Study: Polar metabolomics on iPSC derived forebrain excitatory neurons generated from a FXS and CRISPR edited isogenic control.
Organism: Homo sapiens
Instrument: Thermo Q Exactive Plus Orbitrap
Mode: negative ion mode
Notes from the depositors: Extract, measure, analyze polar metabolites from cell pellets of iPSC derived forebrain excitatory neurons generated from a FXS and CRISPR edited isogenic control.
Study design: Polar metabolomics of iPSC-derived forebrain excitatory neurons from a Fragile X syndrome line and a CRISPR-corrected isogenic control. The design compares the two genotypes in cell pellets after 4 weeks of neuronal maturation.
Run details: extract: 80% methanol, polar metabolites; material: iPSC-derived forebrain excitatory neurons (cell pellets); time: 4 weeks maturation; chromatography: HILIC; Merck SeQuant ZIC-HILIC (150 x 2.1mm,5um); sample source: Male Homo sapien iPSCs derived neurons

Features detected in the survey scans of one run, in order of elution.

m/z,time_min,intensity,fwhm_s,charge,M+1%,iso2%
160.892,15.86,3.6e4,51,-,-,-
71.012,15.88,3.9e4,15,-,-,-
84.019,15.90,5.9e4,9,-,-,-
72.992,15.90,4.7e4,10,-,-,-
207.052,15.90,4.2e4,10,-,-,-
136.039,15.90,3.9e4,17,-,-,-
107.060,15.90,3.4e4,6,-,-,-
120.971,15.90,3.2e4,12,-,-,-
84.027,15.90,3.2e4,9,-,-,-
95.060,15.93,3.9e4,10,-,-,-
91.039,15.93,3.6e4,7,-,-,-
204.052,15.93,3.6e4,15,-,-,-
94.037,15.95,3.6e4,33,-,-,-
168.077,15.98,3.8e4,10,-,-,-
216.052,15.98,3.7e4,33,-,-,-
217.084,15.98,3.7e4,10,-,-,-
171.030,15.98,3.4e4,7,-,-,-
260.115,15.98,3.2e4,4,-,-,-
94.003,16.00,1.8e5,10,-,-,-
117.020,16.00,1.6e5,12,-,-,-
122.071,16.00,4.8e4,22,-,-,-
181.072,16.00,4.2e4,12,-,-,-
106.048,16.00,4.1e4,23,-,-,-
109.003,16.00,3.8e4,10,-,-,-
92.013,16.00,3.6e4,6,-,-,-
139.014,16.00,3.5e4,19,-,-,-
238.084,16.00,3.4e4,10,-,-,-
164.057,16.00,3.4e4,9,-,-,-
162.041,16.00,3.2e4,7,-,-,-
156.894,16.05,3.2e4,12,-,-,-
196.910,16.07,3.5e4,10,-,-,-
83.013,16.07,3.2e4,7,-,-,-
185.118,16.07,3.1e4,19,-,-,-
117.020,16.15,1.9e5,12,-,-,-
178.073,16.15,5.7e4,29,-,-,-
209.067,16.15,4.1e4,9,-,-,-
122.966,16.15,4.0e4,49,-,-,-
121.003,16.15,3.7e4,9,-,-,-
93.044,16.15,3.6e4,19,-,-,-
96.044,16.15,3.4e4,10,-,-,-
112.003,16.15,3.4e4,10,-,-,-
91.039,16.15,3.4e4,22,-,-,-
233.068,16.15,3.3e4,9,-,-,-
235.083,16.15,3.2e4,6,-,-,-
74.992,16.17,1.4e5,22,-,-,-
158.081,16.17,4.2e4,13,-,-,-
165.066,16.17,3.2e4,10,-,-,-
113.023,16.19,3.7e4,35,-,-,-
194.056,16.22,5.9e4,15,-,-,-
136.014,16.22,5.5e4,15,-,-,-
131.043,16.22,5.0e4,7,-,-,-
211.062,16.22,4.8e4,7,-,-,-
145.040,16.22,4.7e4,17,-,-,-
122.071,16.22,4.6e4,22,-,-,-
204.052,16.22,4.3e4,10,-,-,-
132.030,16.22,4.3e4,10,-,-,-
109.003,16.22,4.1e4,9,-,-,-
149.082,16.22,3.9e4,6,-,-,-
141.020,16.22,3.7e4,9,-,-,-
106.048,16.22,3.6e4,9,-,-,-
175.025,16.22,3.4e4,9,-,-,-
168.077,16.22,3.3e4,12,-,-,-
106.036,16.22,3.2e4,6,-,-,-
93.019,16.22,3.2e4,17,-,-,-
163.050,16.24,5.3e4,28,-,-,-
164.057,16.24,5.1e4,13,-,-,-
141.066,16.24,4.6e4,29,-,-,-
122.054,16.24,4.6e4,7,-,-,-
139.061,16.24,3.8e4,6,-,-,-
181.072,16.24,3.7e4,13,-,-,-
95.060,16.24,3.7e4,10,-,-,-
136.039,16.34,3.4e4,17,-,-,-
117.020,16.39,1.6e5,6,-,-,-
167.045,16.39,5.1e4,4,-,-,-
139.061,16.41,3.2e4,6,-,-,-
